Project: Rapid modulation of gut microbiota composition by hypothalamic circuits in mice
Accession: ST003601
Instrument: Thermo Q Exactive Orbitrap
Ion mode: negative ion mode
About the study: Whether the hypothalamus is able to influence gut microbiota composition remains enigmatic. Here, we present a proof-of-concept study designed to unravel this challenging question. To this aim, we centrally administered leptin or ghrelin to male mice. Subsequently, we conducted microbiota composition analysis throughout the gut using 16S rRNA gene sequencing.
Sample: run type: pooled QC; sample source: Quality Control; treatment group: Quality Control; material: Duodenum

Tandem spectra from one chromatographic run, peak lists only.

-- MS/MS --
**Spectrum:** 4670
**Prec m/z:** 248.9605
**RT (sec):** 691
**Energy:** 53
84.991: 4
91.990: 6
112.987: 100
163.070: 2

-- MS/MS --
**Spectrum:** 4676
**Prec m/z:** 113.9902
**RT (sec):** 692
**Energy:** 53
56.931: 63
88.031: 88
91.992: 100
97.070: 81

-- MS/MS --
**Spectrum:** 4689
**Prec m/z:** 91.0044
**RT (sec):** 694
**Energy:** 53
66.666: 100

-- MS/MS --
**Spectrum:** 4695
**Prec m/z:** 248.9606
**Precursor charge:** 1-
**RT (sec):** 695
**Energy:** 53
91.991: 100
112.987: 44
113.991: 32
210.894: 17

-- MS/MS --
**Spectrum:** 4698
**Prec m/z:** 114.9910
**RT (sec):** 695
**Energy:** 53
54.269: 87
72.417: 96
82.628: 96
100.384: 93
112.632: 100
112.697: 87

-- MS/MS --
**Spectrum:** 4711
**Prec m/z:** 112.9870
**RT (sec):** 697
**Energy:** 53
68.996: 100
84.991: 83
91.990: 39
112.987: 45

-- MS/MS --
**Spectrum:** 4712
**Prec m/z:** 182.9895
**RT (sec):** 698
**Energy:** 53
68.996: 100
112.987: 25

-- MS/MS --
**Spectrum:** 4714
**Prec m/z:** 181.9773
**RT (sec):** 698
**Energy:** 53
85.995: 30
91.989: 100
113.990: 89
176.102: 32

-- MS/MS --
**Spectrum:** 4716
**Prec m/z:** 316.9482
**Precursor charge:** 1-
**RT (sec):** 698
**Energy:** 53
77.950: 34
91.990: 75
112.987: 100
113.990: 58
181.841: 44
310.146: 41

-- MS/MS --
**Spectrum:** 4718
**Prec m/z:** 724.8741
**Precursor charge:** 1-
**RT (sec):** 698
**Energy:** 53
84.991: 7
91.993: 14
112.987: 100
232.133: 6
295.105: 5
309.865: 7
425.097: 6
452.921: 10
535.330: 6
588.901: 10
677.021: 6

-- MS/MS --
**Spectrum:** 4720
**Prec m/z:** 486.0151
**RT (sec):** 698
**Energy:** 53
52.983: 22
69.922: 26
72.976: 31
91.989: 100
91.995: 65
128.037: 54
150.020: 43
167.045: 41
181.992: 37
211.236: 30
304.055: 35
355.746: 33
361.311: 42

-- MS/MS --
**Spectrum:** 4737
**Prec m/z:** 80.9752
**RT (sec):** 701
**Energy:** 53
52.911: 64
52.921: 85
52.947: 94
58.064: 74
59.052: 77
64.015: 77
64.972: 90
67.062: 100
78.938: 84

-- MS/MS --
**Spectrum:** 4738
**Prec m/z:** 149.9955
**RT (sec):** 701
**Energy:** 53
54.989: 21
69.188: 26
78.057: 20
91.991: 100

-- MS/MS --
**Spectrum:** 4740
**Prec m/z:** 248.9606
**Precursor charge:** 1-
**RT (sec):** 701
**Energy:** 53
66.074: 62
68.996: 100
105.077: 73
112.987: 82
200.144: 81

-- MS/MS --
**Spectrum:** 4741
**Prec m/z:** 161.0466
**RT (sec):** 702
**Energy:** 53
69.190: 31
73.030: 36
87.772: 37
91.988: 62
91.994: 100
141.648: 31

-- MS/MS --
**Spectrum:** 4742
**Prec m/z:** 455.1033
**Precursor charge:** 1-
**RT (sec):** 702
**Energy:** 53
91.988: 72
91.993: 88
112.988: 100
183.098: 53
281.701: 58
360.361: 53
431.037: 52

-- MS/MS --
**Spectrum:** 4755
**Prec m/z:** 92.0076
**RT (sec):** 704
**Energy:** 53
51.337: 94
65.596: 97
65.847: 100

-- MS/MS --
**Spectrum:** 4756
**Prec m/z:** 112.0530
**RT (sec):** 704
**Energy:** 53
55.644: 3
66.096: 3
91.991: 5
112.053: 100

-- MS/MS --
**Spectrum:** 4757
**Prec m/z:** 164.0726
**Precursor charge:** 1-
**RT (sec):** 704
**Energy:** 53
94.012: 74
132.022: 81
139.012: 95
147.046: 100

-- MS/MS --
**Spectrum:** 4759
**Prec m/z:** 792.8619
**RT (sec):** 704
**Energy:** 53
91.991: 18
112.987: 100
266.244: 14
279.108: 16
294.722: 17
318.164: 18
376.046: 16
399.258: 17
524.007: 19
580.466: 17

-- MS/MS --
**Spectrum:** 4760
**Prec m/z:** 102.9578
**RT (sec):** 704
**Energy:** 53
50.068: 50
63.971: 55
82.399: 67
91.991: 100

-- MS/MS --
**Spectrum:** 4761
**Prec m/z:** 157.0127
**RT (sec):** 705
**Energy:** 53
52.052: 21
83.114: 23
89.025: 100
89.092: 23
91.991: 43
112.001: 27

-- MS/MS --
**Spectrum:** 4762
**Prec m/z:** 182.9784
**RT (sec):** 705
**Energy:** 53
68.996: 100
112.987: 26

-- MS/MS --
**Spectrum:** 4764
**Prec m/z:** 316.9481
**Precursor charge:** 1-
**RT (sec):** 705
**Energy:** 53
68.923: 34
84.868: 33
91.992: 100
118.159: 40
267.929: 41

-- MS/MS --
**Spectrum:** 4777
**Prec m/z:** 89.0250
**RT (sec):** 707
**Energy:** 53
70.200: 2
71.014: 2
79.172: 2
89.025: 100

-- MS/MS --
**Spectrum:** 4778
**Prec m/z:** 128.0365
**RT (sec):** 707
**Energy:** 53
53.445: 9
56.816: 10
70.170: 10
77.661: 11
81.626: 10
90.565: 11
91.991: 15
125.294: 13
128.037: 100

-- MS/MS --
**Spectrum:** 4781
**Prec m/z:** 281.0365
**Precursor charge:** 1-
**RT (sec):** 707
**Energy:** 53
58.020: 10
84.046: 25
91.991: 29
127.053: 48
128.037: 19
145.063: 100
213.050: 19

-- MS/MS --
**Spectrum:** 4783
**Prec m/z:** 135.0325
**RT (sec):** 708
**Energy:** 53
65.015: 43
66.010: 19
89.025: 20
91.989: 12
92.026: 100
101.870: 8
123.046: 9
131.118: 8
135.033: 59

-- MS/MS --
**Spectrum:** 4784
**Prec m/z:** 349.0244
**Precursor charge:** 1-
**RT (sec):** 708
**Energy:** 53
61.027: 13
63.980: 12
91.994: 17
127.053: 49
145.063: 100
232.948: 16
243.218: 16

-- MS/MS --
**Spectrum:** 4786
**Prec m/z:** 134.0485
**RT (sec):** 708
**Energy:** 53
54.217: 13
54.982: 14
57.620: 14
80.519: 16
107.038: 42
134.049: 100

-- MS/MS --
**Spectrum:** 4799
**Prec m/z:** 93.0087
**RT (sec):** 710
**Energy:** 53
54.972: 62
56.007: 74
65.015: 100
93.010: 74

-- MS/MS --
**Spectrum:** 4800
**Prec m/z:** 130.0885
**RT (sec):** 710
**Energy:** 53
61.988: 100
88.041: 21
114.149: 7
130.089: 11

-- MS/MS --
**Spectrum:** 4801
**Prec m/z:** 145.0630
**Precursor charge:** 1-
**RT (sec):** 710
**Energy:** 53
91.990: 100
102.058: 60
110.045: 41
128.057: 64

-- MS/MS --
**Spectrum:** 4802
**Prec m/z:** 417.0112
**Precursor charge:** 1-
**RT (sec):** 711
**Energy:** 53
74.025: 18
91.991: 76
127.053: 28
145.063: 100
167.045: 19
177.193: 16
292.852: 18
354.753: 17

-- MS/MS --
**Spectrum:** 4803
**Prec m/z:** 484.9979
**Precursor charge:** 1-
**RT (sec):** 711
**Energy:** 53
66.920: 25
84.046: 28
91.989: 59
91.994: 39
112.987: 50
134.112: 25
145.063: 100
166.020: 27
320.981: 37
349.027: 43

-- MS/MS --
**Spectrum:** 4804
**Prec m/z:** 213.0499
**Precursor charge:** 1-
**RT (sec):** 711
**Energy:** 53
58.972: 45
75.047: 41
79.958: 100
119.039: 49
146.067: 91
154.850: 55

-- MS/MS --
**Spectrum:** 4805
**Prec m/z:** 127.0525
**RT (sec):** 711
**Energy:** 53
54.052: 31
59.014: 40
89.018: 34
91.993: 100

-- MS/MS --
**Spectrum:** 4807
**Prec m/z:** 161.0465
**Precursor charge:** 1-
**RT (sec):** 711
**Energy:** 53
56.039: 72
58.730: 65
61.535: 69
62.068: 70
62.203: 69
69.473: 76
74.167: 71
119.530: 79
122.527: 98
154.406: 100

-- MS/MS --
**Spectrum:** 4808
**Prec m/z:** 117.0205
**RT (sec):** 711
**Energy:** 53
55.980: 14
67.966: 16
73.030: 100
117.020: 28

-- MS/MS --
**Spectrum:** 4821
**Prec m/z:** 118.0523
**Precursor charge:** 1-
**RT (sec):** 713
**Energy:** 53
72.009: 50
74.025: 100
91.989: 6
118.052: 38

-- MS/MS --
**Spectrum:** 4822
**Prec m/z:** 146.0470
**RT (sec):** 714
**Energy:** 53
91.991: 100
102.057: 60
128.037: 57
146.048: 61

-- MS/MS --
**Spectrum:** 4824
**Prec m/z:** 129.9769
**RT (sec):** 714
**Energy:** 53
61.988: 100
65.916: 3
77.881: 3
88.041: 13
91.989: 4
91.994: 4

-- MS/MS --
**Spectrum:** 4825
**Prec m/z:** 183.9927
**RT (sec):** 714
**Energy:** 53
68.996: 100
69.999: 46
84.938: 13
113.990: 23

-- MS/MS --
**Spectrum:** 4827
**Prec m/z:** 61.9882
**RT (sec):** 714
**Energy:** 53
61.988: 100

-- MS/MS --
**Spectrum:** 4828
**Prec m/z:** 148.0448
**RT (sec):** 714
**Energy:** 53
71.068: 71
77.261: 100
82.878: 83
84.673: 76
111.769: 77

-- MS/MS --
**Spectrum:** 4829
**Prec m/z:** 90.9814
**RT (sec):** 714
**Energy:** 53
50.258: 72
50.502: 85
52.921: 75
58.105: 88
59.293: 89
70.886: 100

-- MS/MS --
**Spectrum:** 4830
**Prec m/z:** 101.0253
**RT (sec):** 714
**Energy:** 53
54.020: 64
78.991: 100
90.010: 85

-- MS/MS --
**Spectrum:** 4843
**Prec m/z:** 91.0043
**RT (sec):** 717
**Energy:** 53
52.041: 81
69.043: 90
73.703: 92
85.676: 100
87.457: 94

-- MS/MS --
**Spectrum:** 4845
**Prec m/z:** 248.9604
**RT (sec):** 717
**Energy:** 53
51.000: 32
112.987: 100
117.101: 37
223.224: 39

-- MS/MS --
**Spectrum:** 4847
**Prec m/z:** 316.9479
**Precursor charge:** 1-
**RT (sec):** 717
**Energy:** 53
53.444: 56
54.001: 54
67.631: 58
68.171: 60
90.268: 55
112.987: 100
134.109: 61
204.300: 59

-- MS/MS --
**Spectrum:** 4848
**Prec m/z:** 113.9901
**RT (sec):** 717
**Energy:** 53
69.432: 80
72.966: 92
86.732: 100
91.993: 88

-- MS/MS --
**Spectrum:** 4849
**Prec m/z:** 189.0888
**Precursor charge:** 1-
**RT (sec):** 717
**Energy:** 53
61.988: 100
74.025: 25
91.989: 69
91.994: 56
96.121: 32
97.042: 52
145.063: 88

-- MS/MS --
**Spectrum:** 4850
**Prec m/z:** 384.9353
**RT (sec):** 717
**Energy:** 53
66.045: 72
91.992: 100
112.987: 93
126.968: 83
145.160: 88
306.872: 94

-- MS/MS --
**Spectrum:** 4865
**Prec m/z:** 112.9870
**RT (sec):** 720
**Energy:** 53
68.996: 100
91.000: 2
91.992: 3
112.987: 5

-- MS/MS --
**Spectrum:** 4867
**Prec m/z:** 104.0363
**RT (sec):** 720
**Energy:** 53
72.009: 49
74.025: 100
104.036: 45

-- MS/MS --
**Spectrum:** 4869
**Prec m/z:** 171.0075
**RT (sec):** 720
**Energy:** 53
78.959: 100
96.971: 3
171.008: 4

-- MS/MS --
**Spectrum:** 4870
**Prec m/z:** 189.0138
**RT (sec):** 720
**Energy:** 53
61.988: 100
74.025: 20
84.046: 11
91.992: 15
97.041: 32
101.073: 28
127.053: 7
145.063: 43

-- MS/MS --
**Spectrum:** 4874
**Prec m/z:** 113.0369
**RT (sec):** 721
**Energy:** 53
52.941: 2
68.996: 100
75.063: 2
91.993: 2
113.037: 3

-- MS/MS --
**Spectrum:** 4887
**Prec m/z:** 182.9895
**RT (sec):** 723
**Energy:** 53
68.996: 100
112.987: 25

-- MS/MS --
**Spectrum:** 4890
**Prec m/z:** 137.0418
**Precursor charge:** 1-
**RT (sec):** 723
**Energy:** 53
74.025: 30
82.087: 26
91.993: 32
92.049: 100
103.969: 29
119.019: 29
137.042: 65
